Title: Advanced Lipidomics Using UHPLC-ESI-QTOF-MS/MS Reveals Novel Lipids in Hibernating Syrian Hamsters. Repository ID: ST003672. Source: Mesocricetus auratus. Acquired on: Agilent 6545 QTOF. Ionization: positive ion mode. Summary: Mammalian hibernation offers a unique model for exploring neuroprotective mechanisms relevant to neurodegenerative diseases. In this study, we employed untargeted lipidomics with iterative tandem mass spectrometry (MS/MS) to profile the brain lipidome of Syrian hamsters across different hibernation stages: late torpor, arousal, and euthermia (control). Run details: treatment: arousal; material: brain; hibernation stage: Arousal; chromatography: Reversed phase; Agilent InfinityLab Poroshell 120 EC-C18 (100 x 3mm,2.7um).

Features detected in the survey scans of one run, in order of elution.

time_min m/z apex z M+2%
6.16 723.537 9.0e2 - -
6.16 768.577 8.7e2 - -
6.16 864.580 8.4e2 1 -
6.18 409.320 2.3e3 1 -
6.18 443.305 2.2e3 1 -
6.18 704.522 2.1e3 1 -
6.18 842.590 2.0e3 - -
6.18 649.517 1.3e3 - -
6.18 569.384 1.1e3 - -
6.18 650.521 9.8e2 - -
6.19 395.305 2.7e3 - -
6.19 124.112 2.2e3 - -
6.19 900.891 2.0e3 2 -
6.19 557.450 2.0e3 1 -
6.19 1590.844 1.9e3 1 42
6.19 423.337 1.9e3 - -
6.19 429.290 1.8e3 - -
6.19 864.651 1.6e3 1 -
6.19 1181.751 1.5e3 1 -
6.19 457.321 1.5e3 1 -
6.19 437.353 1.2e3 - -
6.19 691.561 1.2e3 - -
6.19 900.724 1.1e3 1 -
6.19 889.900 1.1e3 2 -
6.19 846.621 1.1e3 1 -
6.19 806.918 9.1e2 2 -
6.19 866.906 8.1e2 - -
6.19 130.086 7.8e2 - -
6.19 994.865 7.2e2 2 -
6.21 605.455 5.0e3 1 13
6.21 733.571 2.2e3 1 -
6.21 884.542 1.4e3 - -
6.21 553.390 1.3e3 - -
6.21 830.626 1.2e3 1 -
6.21 140.126 1.2e3 - -
6.21 750.544 1.1e3 1 -
6.21 824.542 1.1e3 1 -
6.21 366.140 8.9e2 - -
6.21 1528.871 8.1e2 - -
6.21 941.892 7.7e2 - -
6.21 827.598 7.2e2 - -
6.23 808.512 5.3e3 1 -
6.23 531.408 3.8e3 1 -
6.23 575.503 2.6e3 1 -
6.23 771.516 2.1e3 1 -
6.23 516.426 1.9e3 - -
6.23 829.570 1.8e3 1 -
6.23 573.463 9.1e2 - -
6.23 697.501 7.4e2 - -
6.24 793.499 2.9e3 1 -
6.24 788.541 2.3e3 1 -
6.24 564.429 2.0e3 - -
6.24 815.480 1.4e3 1 -
6.24 830.495 1.4e3 1 -
6.24 769.499 7.6e2 - -
6.24 700.554 7.2e2 - -
6.26 788.580 1.0e3 - -
6.26 852.477 8.8e2 - -
6.26 832.547 7.6e2 - -
6.26 738.510 7.1e2 - -
6.28 802.595 3.8e3 1 -
6.28 810.561 1.3e3 1 -
6.28 800.545 1.1e3 1 -
6.29 804.554 3.1e3 1 -
6.29 748.528 2.2e3 1 -
6.29 826.592 1.4e3 - -
6.29 734.496 1.2e3 1 -
6.29 878.491 7.8e2 - -
6.29 833.561 7.5e2 - -
6.31 776.568 1.2e3 1 -
6.31 880.488 7.3e2 - -
6.31 665.545 7.2e2 - -
6.33 441.384 1.2e3 - -
6.33 445.380 9.9e2 - -
6.33 745.556 7.3e2 - -
6.34 834.528 4.9e3 1 103
6.34 856.509 1.4e3 1 86
6.36 717.577 1.4e3 1 -
6.36 819.514 1.4e3 1 -
6.36 565.433 7.8e2 - -
6.38 854.569 5.9e3 1 19
6.38 868.519 4.2e3 1 16
6.38 625.519 3.8e3 1 -
6.38 814.558 1.7e3 1 24
6.38 797.532 1.2e3 1 -
6.38 950.521 1.2e3 - -
6.38 677.558 1.0e3 - -
6.39 760.548 1.2e3 1 -
6.39 167.154 1.2e3 - -
6.39 384.295 1.1e3 - -
6.39 764.524 1.1e3 1 -
6.39 689.543 7.5e2 - -
6.41 699.551 1.1e3 - -
6.41 214.253 1.0e3 - -
6.43 494.566 3.3e3 1 -
6.43 785.515 2.2e3 - -
6.44 721.585 6.2e3 1 14
6.44 762.508 2.1e3 1 -
6.44 171.155 8.4e2 - -
6.44 828.476 7.2e2 1 -
6.46 743.567 1.0e3 - -
6.48 784.512 4.5e3 - -
6.48 806.493 1.4e3 - -
6.49 116.144 9.4e2 - -
6.51 601.518 2.0e3 1 -
6.51 188.968 1.3e3 - -
6.51 977.475 7.9e2 2 -
6.53 730.538 3.9e3 1 -
6.53 842.590 3.2e3 1 22
6.53 955.491 1.4e3 2 -
6.53 689.557 1.3e3 1 -
6.53 1209.781 1.1e3 1 -
6.53 190.126 7.4e2 - -
6.54 780.553 4.1e3 1 -
6.54 657.235 2.8e3 1 -
6.54 198.185 1.7e3 - -
6.54 966.481 1.1e3 2 -
6.54 688.491 1.1e3 1 -
6.54 169.134 7.4e2 - -
6.56 812.524 3.1e3 1 23
6.56 241.004 1.6e3 - -
6.56 760.511 1.5e3 1 -
6.56 178.126 1.0e3 - -
6.56 715.562 8.5e2 - -
6.59 810.528 2.7e3 1 -
6.59 782.533 2.5e3 1 -
6.59 739.519 2.4e3 1 18
6.59 800.544 1.8e3 1 29
6.59 613.517 1.2e3 - -
6.59 659.519 1.1e3 1 -
6.59 844.508 8.2e2 - -
6.61 126.111 1.9e3 - -
6.61 822.526 1.2e3 1 34
6.63 710.593 5.9e3 1 16
6.63 830.569 4.9e3 1 25
6.63 934.527 1.9e3 1 25
6.63 790.551 1.5e3 1 -
6.63 792.568 1.5e3 - -
6.63 1040.472 8.5e2 1 -
6.63 770.613 8.4e2 1 -
6.64 685.530 1.6e3 1 -
6.64 685.571 1.3e3 1 -
6.64 832.508 9.4e2 - -
6.64 695.592 7.5e2 1 -
6.68 443.399 2.2e3 - -
6.68 804.554 2.1e3 1 22
6.68 802.594 1.4e3 - -
6.69 826.594 1.6e3 1 -
6.69 213.009 1.3e3 - -
6.69 744.555 7.7e2 1 -
6.71 738.506 4.6e3 - -
6.71 838.539 8.1e2 1 -
6.73 170.998 8.3e2 - -
6.73 769.549 7.8e2 - -
6.74 866.591 1.0e3 1 -
6.74 728.522 7.9e2 1 -
6.79 788.522 2.8e3 1 -
6.79 824.542 1.8e3 1 26
6.79 286.232 7.5e2 - -
6.81 551.503 2.8e3 1 -
6.81 833.513 1.3e3 - -
6.83 766.537 2.1e3 1 -
6.83 762.507 1.6e3 1 -
6.83 718.538 1.5e3 1 -
6.83 465.390 1.1e3 1 -
6.83 746.613 1.1e3 1 -
6.84 178.125 1.1e3 - -
6.86 806.569 4.5e3 1 21
6.86 157.170 1.6e3 - -
6.86 824.577 1.4e3 1 -
6.86 445.375 7.6e2 - -
6.89 862.626 8.1e2 1 58
6.94 112.112 1.0e3 - -
6.96 468.442 8.2e2 - -
6.98 859.530 4.0e3 1 14
6.98 881.512 2.1e3 1 18
6.98 230.957 1.0e3 - -
6.99 651.534 3.4e3 1 18
6.99 933.545 1.7e3 1 -
6.99 911.564 1.6e3 1 -
6.99 782.535 1.4e3 1 -
6.99 790.538 1.2e3 1 -
6.99 837.547 1.1e3 - -
6.99 955.527 9.2e2 1 -
6.99 928.590 7.5e2 1 -
7.01 190.942 2.2e3 - -
7.06 764.522 1.8e3 1 -
7.06 206.914 8.0e2 - -
7.08 730.619 5.2e3 1 15
7.08 752.600 2.0e3 1 -
7.08 854.539 1.4e3 1 -
7.08 810.573 1.2e3 1 -
7.08 431.392 1.0e3 - -
7.08 787.530 8.4e2 - -
7.08 846.563 8.4e2 - -
7.09 551.503 3.2e3 1 -
7.09 667.561 1.0e3 - -
7.09 745.498 7.5e2 1 -
7.11 730.536 1.9e3 1 -
7.11 586.442 7.5e2 - -
